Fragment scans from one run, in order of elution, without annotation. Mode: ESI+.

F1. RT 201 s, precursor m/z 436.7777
133.1217  10000
177.1598  4128
89.0840  2937
254.2079  2332
364.9127  2278
190.1714  2081
349.0499  2081
283.2000  1886
429.8897  1743
321.2106  1672
117.1210  1602
308.0333  1566
135.1277  1494
239.2107  1494
298.2397  1477
345.0352  1423
395.9343  1423
382.0345  1388
359.9598  1299
434.3617  1263
232.1873  1246
233.1277  1228
280.2286  1228
416.3452  1228
323.9653  1192
131.1048  1157
234.1328  1157
280.1678  1157
412.0812  1157
276.2285  1121
430.2404  1121
283.2489  1103
428.3775  1068
264.2231  997
416.0329  961
221.1967  783

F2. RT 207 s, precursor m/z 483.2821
133.0845  10000
221.1444  2761
464.8827  2656
89.0573  2551
177.1121  2153
350.8761  1771
283.1700  1719
381.2071  1666
166.0819  1632
466.2298  1597
187.9149  1580
465.8262  1562
254.1376  1528
173.0743  1510
199.1280  1493
469.8395  1476
107.0662  1459
298.1715  1440
307.8135  1406
332.8706  1406
460.1197  1337
225.1150  1320
327.2010  1302
387.9352  1302
412.9815  1284
233.1404  1250
158.9731  1233
181.0865  1233
221.9239  1233
265.1724  1215
277.1070  1215
374.8672  1215
397.2364  1163
368.8940  1129
444.8570  1111
340.1544  1094

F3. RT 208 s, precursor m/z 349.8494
133.0865  10000
349.8450  8047
177.1149  4131
89.0602  3682
124.0797  1731
277.0944  1489
251.0821  1444
146.0943  1385
189.0449  1367
239.1522  1332
265.1630  1076
131.0670  978
283.1758  942
210.1147  933
233.0733  901
207.0544  812
155.0988  780
221.1429  767
327.1989  699
330.9794  699
262.1264  682
199.1251  632
284.1821  628
80.0609  583
117.0920  583
256.8695  574
311.2084  574
134.0895  569
219.1051  516

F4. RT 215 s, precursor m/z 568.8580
133.0864  10000
177.1139  5703
221.1384  2712
89.0610  2383
232.1300  1290
188.1046  1135
265.1639  1042
283.1752  991
327.2032  881
102.0693  822
305.1552  793
131.0715  784
117.0922  734
161.1183  734
175.0975  700
239.1482  645
567.3326  645
437.2331  633
441.2741  603
210.1173  565
284.1747  548
551.3204  531
523.2704  519
345.4240  506
397.2451  506
244.1594  502
396.2448  502
87.0452  481
527.7971  477
276.1490  468
107.0656  460
219.1254  460
463.8291  456
480.2405  447

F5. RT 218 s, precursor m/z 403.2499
133.0856  10000
177.1138  4790
89.0592  3755
265.1649  1982
102.0676  1968
283.1794  1606
146.0931  1460
221.1405  1221
124.0791  1074
168.1075  1069
155.0996  1055
315.0870  908
80.0554  864
287.9283  688
175.0976  630
383.1662  576
217.1017  562
196.0834  552
292.9818  542
362.9384  537
351.1167  527
239.1547  513
264.8996  508
284.1776  508
401.1534  503
164.1001  498
219.1293  498
133.1435  493
281.8421  488
329.3476  439
87.0452  425
187.0754  425
117.0921  420
220.0826  420
338.1273  400
222.1472  391

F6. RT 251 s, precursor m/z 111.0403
88.0230  10000
97.0289  5068
99.0253  1289
100.0806  672

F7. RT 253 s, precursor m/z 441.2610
441.2551  10000
133.0849  2313
117.0895  2212
177.1108  1986
438.7462  1851
103.0736  1456
80.0539  1411
358.9073  1411
439.2430  1332
403.2290  1298
89.0631  1241
329.1978  1219
218.1259  1208
131.0678  1163
231.1737  1163
431.1735  1140
209.1240  1129
163.0749  1061
362.0331  1061
408.2217  1005
234.0056  982
354.8587  982
277.0792  925
221.1361  914
381.2068  914
372.2215  869
434.7028  869
247.0825  847
408.7473  835
363.1550  824
228.9621  767
279.1056  767
435.2074  767
147.1025  756
407.8557  756
335.0194  745

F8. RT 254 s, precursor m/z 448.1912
448.1866  10000
133.0859  3843
409.0226  2214
103.0751  1730
311.0287  1675
147.1013  1508
410.8202  1508
214.9854  1442
232.9948  1414
307.1598  1339
439.3160  1339
439.3660  1339
271.9238  1256
239.1419  1219
439.6809  1163
291.1681  1154
349.0103  1033
327.8232  977
273.0413  967
251.0843  949
262.9214  949
121.1009  939
271.2169  912
439.1817  912
343.2722  875
367.0282  875
220.1508  865
89.0591  856
191.1286  856
428.8794  856
439.7218  856
188.1032  837
391.0195  837
158.9929  828
415.2749  809
359.2075  790

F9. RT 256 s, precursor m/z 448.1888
448.1892  10000
177.1101  4907
255.9030  3645
158.9984  3433
275.0100  3325
251.0170  3030
333.8510  3003
446.3036  2976
321.8157  2708
232.9956  2440
376.1894  2306
433.2328  2279
250.8664  2198
307.8829  1984
265.1667  1957
418.1189  1957
287.0051  1849
368.8928  1849
430.1803  1823
133.0883  1770
208.0699  1743
440.1887  1743
372.2498  1716
294.0192  1636
329.1954  1636
430.0071  1636
263.1614  1582
422.1827  1448
277.0970  1421
213.1703  1340
303.0263  1287
367.0098  1287
389.2325  1287
439.6689  1287
410.8214  1234
364.2059  1207

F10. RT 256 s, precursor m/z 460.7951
177.1128  10000
147.1007  7021
133.0858  6343
89.0613  4248
155.1068  4070
162.1043  3894
117.0926  3391
145.0828  3303
285.1365  3245
175.1320  3157
254.1024  3127
233.8705  3040
335.9235  2832
202.1221  2744
392.3765  2744
414.9980  2715
219.0208  2686
193.0805  2625
103.0758  2595
129.0955  2595
369.2490  2566
101.0603  2537
409.2046  2478
285.1703  2419
286.8197  2389
361.8823  2389
448.1742  2389
134.0871  2360
283.2194  2330
228.1417  2272
289.9073  2272
371.7921  2272
133.0640  2242
421.1620  2242

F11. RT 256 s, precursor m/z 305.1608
305.1573  10000
173.0488  1807
206.8791  1490
303.1845  1476
294.0280  1085
286.9327  1024
303.1413  783
302.0788  738
275.1237  557
285.1712  377
238.9196  196

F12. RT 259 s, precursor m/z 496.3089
133.0869  10000
89.0592  4226
117.0933  3137
283.1750  2761
399.8611  2742
103.0713  2698
161.1148  2637
199.1270  2427
104.0850  2322
287.1606  2322
355.1613  2196
184.0746  2175
102.0656  2134
448.3331  2134
166.0885  2092
284.1355  2092
247.9792  2051
445.2560  1987
203.1266  1946
145.0878  1882
477.2599  1841
147.1034  1799
286.1588  1779
87.0474  1758
321.9664  1736
132.0711  1715
101.0855  1674
138.0361  1653
259.1448  1611
415.2451  1611
493.8277  1611
400.3499  1569
177.1157  1527
371.2331  1527
372.1066  1527
188.1197  1506

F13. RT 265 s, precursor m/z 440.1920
440.1903  10000
367.0196  1680
431.1817  1625
311.0283  1202
232.9989  1160
431.6867  1107
186.9939  980
349.0067  696
275.0109  636
170.9959  626
98.9762  576
205.0038  554
293.0239  496
214.9880  467
409.0326  436
391.0178  414
251.0096  412
325.0103  361
285.2185  355
287.0083  343
432.1892  315
235.1712  291
189.1616  285
288.9880  281
217.1556  279
306.9991  279
407.3334  272
173.1333  263
259.0091  256
357.2432  251
361.1784  247
213.0051  244
427.0379  243
177.0045  239
268.9881  237
369.2464  236

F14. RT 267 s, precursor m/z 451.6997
440.1905  10000
440.6932  3271
431.1868  3193
186.9936  2781
431.6868  2751
311.0323  1469
249.1807  1274
367.0290  1142
89.0736  1104
103.0784  1096
315.2141  1088
349.0142  1088
412.8694  1088
276.0099  1033
263.1625  1018
232.1427  964
147.0997  956
282.8921  956
418.8694  948
449.7739  948
271.1718  940
448.7597  940
385.2577  894
273.1700  831
292.1484  823
159.0000  816
442.1872  800
177.1018  777
287.0130  777
445.0516  762
269.0172  754
436.3098  754
331.8550  746
185.0096  738
104.0773  731
217.1779  715

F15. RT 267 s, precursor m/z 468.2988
103.0750  10000
133.0851  8975
147.1015  8867
117.0926  6357
177.1097  2489
104.0769  1843
239.1353  1823
161.1163  1769
89.0627  1536
87.0447  1515
237.1601  1504
419.2229  1420
199.0913  1409
279.1756  1409
249.1651  1366
245.1332  1324
161.1378  1293
341.2099  1261
410.8801  1261
145.0876  1208
377.2167  1208
219.1317  1197
304.6815  1165
205.1424  1155
143.1042  1112
210.1387  1102
294.9924  1102
340.9004  1060

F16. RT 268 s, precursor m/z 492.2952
492.2904  10000
103.0755  2690
147.0980  1501
489.7855  1154
133.0861  1042
117.0898  972
89.0597  842
161.1158  787
489.2912  631
421.2367  606
205.1436  571
165.1176  539
231.1377  520
490.3059  494
268.1568  485
375.2040  462
175.1331  453
177.1184  434
223.1562  411
135.0987  405
323.1843  402
398.8564  392
209.1326  383

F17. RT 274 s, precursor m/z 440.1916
440.1894  10000
177.1109  2869
232.9949  2615
235.1681  1525
103.0770  1475
431.1907  1320
133.0817  1307
293.0146  1245
431.6843  1126
391.0176  1095
217.1617  1046
170.9984  989
362.8502  933
409.0297  871
367.0205  853
275.0070  809
410.0295  784
250.1558  771
435.3221  753
251.0046  722
431.3418  722
206.9774  715
253.1544  697
357.2407  697
427.0378  697
323.2838  684
149.1075  678
425.3424  666
179.1105  660
214.9876  660
239.1619  654
87.0411  641
264.1591  641
369.0099  641
186.9916  629
434.2177  629

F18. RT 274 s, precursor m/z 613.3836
103.0754  10000
161.1176  6787
133.0888  5620
131.1029  4819
117.0913  4639
147.1025  3855
288.1876  2629
465.4195  2469
267.1847  2450
317.1700  2390
177.1105  2329
246.1140  2329
392.8138  2310
158.0827  2289
283.1741  2269
191.1267  2208
143.0866  2129
235.1484  1968
215.1431  1948
165.1101  1927
509.2934  1887
479.3303  1868
498.2990  1827
574.3275  1787
611.0270  1768
432.9066  1727
270.8669  1707
323.2115  1707
224.1542  1666
302.2644  1666
610.0247  1666
456.9251  1647
536.3143  1626
99.0820  1606
421.8159  1606
212.0666  1587

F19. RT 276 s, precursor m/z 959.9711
959.9713  10000
946.5024  3113
823.5956  2040
207.0686  1465
285.1122  1465
787.4507  1465
683.4399  1344
511.1933  1299
577.2542  1284
767.6923  1254
811.2329  1238
613.2289  1208
354.1020  1163
693.0544  1163
132.0375  1012
793.2307  982
354.0417  952
638.1710  891
761.4177  786
430.2273  770
925.4590  770
658.7921  740
846.3342  725
199.0975  680
637.1407  665
594.9152  634
627.2711  634
340.0659  589
455.2786  574
957.9782  544
922.0064  529
793.2897  438
720.2223  272
942.3049  227
805.9524  211

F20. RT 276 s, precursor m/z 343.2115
343.2098  10000
224.8901  3411
330.9728  2529
223.0069  2251
326.8231  2019
330.0085  1996
236.1603  1949
253.1585  1671
327.2052  1484
159.0623  1299
225.1751  812
216.8768  418

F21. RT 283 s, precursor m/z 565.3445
565.3388  10000
562.8585  1509
103.0750  1464
117.0912  902
563.3591  900
147.1041  889
562.3251  721
133.0862  682
89.0587  553
161.1160  491
177.1161  412
131.1076  335
253.1544  267
275.1643  258
309.1978  250
224.1314  244
131.0763  222
215.1296  213
85.0639  196
221.1425  195
403.2362  184
353.2194  170
187.1138  169
203.1208  169
479.3007  162
270.1433  155
219.1231  146
153.0794  144
191.1246  144

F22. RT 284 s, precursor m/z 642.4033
103.0759  10000
117.0914  8516
161.1164  7251
147.1024  6587
133.0864  4656
89.0592  3877
191.1253  3792
177.1111  2245
640.3415  1970
87.0416  1931
175.1347  1547
173.1094  1412
609.3442  1389
267.1768  1366
640.8513  1343
148.1093  1302
236.1589  1272
118.0974  1154
135.0976  1115
441.7686  1083
411.2693  1068
90.0639  1052
639.3583  1052
162.1219  1036
195.1014  1013
331.2426  1013
334.2187  989
89.0812  950
385.2385  942
544.2880  934
283.1789  903

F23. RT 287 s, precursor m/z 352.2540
352.2502  10000
350.1961  1087
184.0658  1073
184.0882  870
310.0060  786
292.9259  701
266.8610  694
214.2557  617
334.9491  582
308.9230  575
290.9022  512
212.9651  484
90.9800  470
313.2058  449
293.1005  393
272.8867  351
184.1652  203
309.9063  175
302.0025  140

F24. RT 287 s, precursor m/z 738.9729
177.1215  10000
625.3288  9283
200.0914  8182
161.1210  7857
326.1016  7857
625.6902  7661
509.2948  7533
521.3060  7533
538.3320  7464
537.7979  7400
240.8684  6752
736.9898  6231
254.7653  5779
189.0459  5715
327.3089  5715
352.8386  5391
566.2947  5391
352.8782  5258
611.5393  5258
736.0508  5194
178.1154  5000
306.1964  5000
678.1982  4934
372.1904  4676
473.8909  4676
563.2936  4676
117.0942  4545
688.6278  4545
466.5134  4479
492.2562  4479
480.9067  4415
404.3005  4221

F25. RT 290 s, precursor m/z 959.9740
959.9718  10000
799.2521  2505
731.7247  1937
663.7278  1918
940.9694  1918
331.8173  1898
742.1218  1859
214.1215  1742
914.2228  1625
303.1142  1605
397.1277  1487
597.1870  1409
575.1190  1389
416.1684  1370
677.9645  1331
721.4372  1155
939.9747  1155
758.9584  1135
942.6361  1096
624.7979  998
740.2846  939
498.3997  920
804.6708  724
535.9740  509
140.0477  352
722.5510  333
648.8555  313

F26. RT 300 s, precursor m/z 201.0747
201.0738  10000
93.0677  1065
160.9695  983
182.9787  837
184.9808  538
136.0397  228

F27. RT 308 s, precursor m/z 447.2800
447.2755  10000
444.7665  1837
147.1039  1475
117.0901  1450
89.0592  873
191.1292  792
103.0787  748
177.1131  695
213.1151  691
445.2707  662
223.1418  659
194.1321  650
173.1177  634
364.7926  589
199.0951  524
205.2004  520
402.8278  459
205.1398  447
315.1781  443
87.0825  435
280.9319  435
217.0497  431
336.8362  431
348.8146  427
133.0901  423
151.1190  423
167.0647  423
193.1429  423
324.8769  406
289.1853  398
372.2071  398
224.1402  394

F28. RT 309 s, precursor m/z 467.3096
117.0926  10000
147.1024  6289
103.0749  4968
175.0940  2427
465.2728  2427
191.1271  2183
467.3120  2068
253.1485  1921
159.0682  1906
371.2086  1808
178.1124  1775
209.1266  1775
281.2076  1677
346.9378  1597
428.8436  1597
148.1061  1564
328.0778  1564
359.9780  1564
216.1360  1547
343.0348  1515
150.1193  1466
451.4342  1466
303.1805  1449
255.1584  1433
407.8667  1433
416.2696  1433
101.0564  1417
292.9047  1417
309.1108  1417

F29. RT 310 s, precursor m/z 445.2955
103.0751  10000
131.1073  9502
117.0889  9189
133.0866  9117
268.1743  5847
177.1120  5537
351.8719  5537
379.1704  4345
238.1572  4231
428.8391  4231
443.1516  4231
333.2065  4078
310.1775  4000
87.0470  3922
209.0482  3922
233.0714  3886
410.2504  3886
291.1615  3847
253.9116  3808
297.1871  3730
429.8509  3730
161.1345  3655
162.1201  3655
399.6983  3539
436.4825  3500
285.1708  3423
376.3110  3384
185.9403  3345
406.8985  3345
165.1596  3269
203.1925  3000
357.2209  3000
403.2567  3000

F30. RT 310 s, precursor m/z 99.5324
88.0243  10000
97.0282  5728
91.0261  2649
87.9880  342

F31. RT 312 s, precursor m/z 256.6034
245.0964  10000
135.0805  7954
254.0991  6538
178.0539  6240
169.0563  5259
133.0859  4958
255.0957  4932
147.0371  4768
239.1483  4277
107.0892  4114
228.0874  4060
221.0378  3679
179.1035  3296
113.1456  2834
237.0410  2671
154.9994  2644
236.0875  2534
251.0611  2507
156.0448  2426
162.9905  2397
214.0726  2316
119.0822  2234
178.1152  2180
185.0132  1962
98.9739  1935
236.9906  1935
172.0616  1798
240.1590  1526
158.9981  1389
247.0059  954
249.8557  681
135.1584  463
247.8490  409

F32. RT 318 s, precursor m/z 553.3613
103.0751  10000
117.0914  8379
161.1173  5132
147.1035  4470
177.1132  4023
133.0863  3647
191.1276  3079
131.1059  2639
551.3002  2118
205.1483  1539
134.0875  1433
101.0597  1359
89.0599  1252
550.3271  1088
219.1540  1057
238.1509  1046
221.1371  1035
118.0936  1030
367.2308  1019
293.1985  1003
162.1196  955
551.8182  955
231.1347  897
253.1588  886
105.0789  865
175.1310  801
145.0869  796
519.3136  775
311.2153  770
223.2006  764
239.1476  764
210.1296  738
121.0892  706
201.1269  695
209.1296  685
249.1740  679

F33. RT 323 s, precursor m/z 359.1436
341.1313  10000
359.1408  7720
190.9535  3809
342.1338  1719
136.9210  1581
323.1265  1412
154.9311  1050
172.9417  887
208.9650  734
308.1720  602
248.1329  490
272.9236  490
261.1752  474
175.1447  469
306.1063  423
257.1931  382
300.1773  378
254.2362  372
343.1344  362
357.3140  352
95.0843  331
135.0797  326
243.1599  316
291.1577  306
325.1974  301

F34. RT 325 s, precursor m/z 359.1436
359.1413  10000
341.1295  9932
190.9596  2219
323.1178  2014
342.1376  1758
172.9442  1306
208.9686  1086
136.9216  939
209.0820  556
305.1108  551
297.1758  462
328.8975  457
154.9291  430
243.1685  425
337.9616  420
343.1171  393
195.0948  388
155.9349  373
341.0903  367
261.1805  362
266.9404  357
203.0527  346
353.2929  331
201.1466  299
357.2045  299

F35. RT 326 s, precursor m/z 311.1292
311.1264  10000
142.9372  1547
160.9490  1190
153.1343  1100
219.0908  783
237.8587  723
144.9438  714
157.0839  684
177.0858  664
295.1842  644

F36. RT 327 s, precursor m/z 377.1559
341.1303  10000
359.1403  7134
323.1234  1759
342.1274  1306
343.1448  1118
172.9414  999
208.9661  955
305.1045  873
190.9507  804
340.1473  804
375.2155  773
289.9144  723
360.1219  691
154.9319  678
228.1470  678
358.8835  622
117.0906  603
272.8362  534
341.2685  509
311.1264  490
278.1406  471
252.0852  465
352.2715  446
289.1353  440
323.2319  433
308.9120  427
324.1450  421
330.8604  414
191.1245  408
308.8641  408
319.8878  408
201.1319  389
203.0774  383
318.8497  383
357.8542  333

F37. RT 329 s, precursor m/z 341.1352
341.1354  10000
136.9234  7012
305.1160  5132
172.9489  4443
81.0287  3679
147.0483  3411
196.9105  3181
208.9805  3064
323.1124  3027
262.1316  2798
294.2137  2798
324.8857  2759
195.9565  2720
286.1759  2605
339.1876  2490
313.3697  2452
138.9224  2413
212.2423  2375
339.2523  2222
137.1319  1686

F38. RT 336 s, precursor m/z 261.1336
261.1314  10000
231.9392  428
141.0383  404
175.1435  404
243.1293  404
206.0531  328

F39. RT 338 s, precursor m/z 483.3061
483.3062  10000
481.2900  2583
117.0912  1816
133.0870  1412
189.1058  1082
103.0758  917
89.0601  696
131.1075  692
147.1023  671
199.1706  580
104.0765  576
481.7850  548
480.7958  509
480.5245  495
257.1653  474
177.1225  471
161.1144  464
343.2208  457
471.3452  446
217.0944  425
118.1074  422
165.1011  422
289.6864  411
238.1513  401
433.8384  401
245.1755  394
386.2604  394
481.3732  394
176.1394  387
277.1739  383
396.8583  376
235.1541  372
213.1114  365
303.1677  365
184.1215  358
481.3429  358

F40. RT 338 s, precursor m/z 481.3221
117.0916  10000
103.0758  9146
479.2878  6191
131.1093  3984
191.1307  3240
89.0601  3230
133.0904  2607
161.1225  2452
205.1368  2441
199.1655  2397
263.1824  2120
147.1006  2031
249.1694  1687
201.1317  1654
101.0601  1632
361.2153  1620
393.2377  1620
178.1216  1609
145.1225  1532
235.1530  1443
229.1333  1432

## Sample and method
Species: Homo sapiens
Acquired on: maXis
Run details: clinical group: healthy; method: C18 reverse phase, ESI positive, maXis; material: facial skin swab; extract: ethanol-water 1:1
Title: Shiseido skin samples
Tags: skin, beauty products
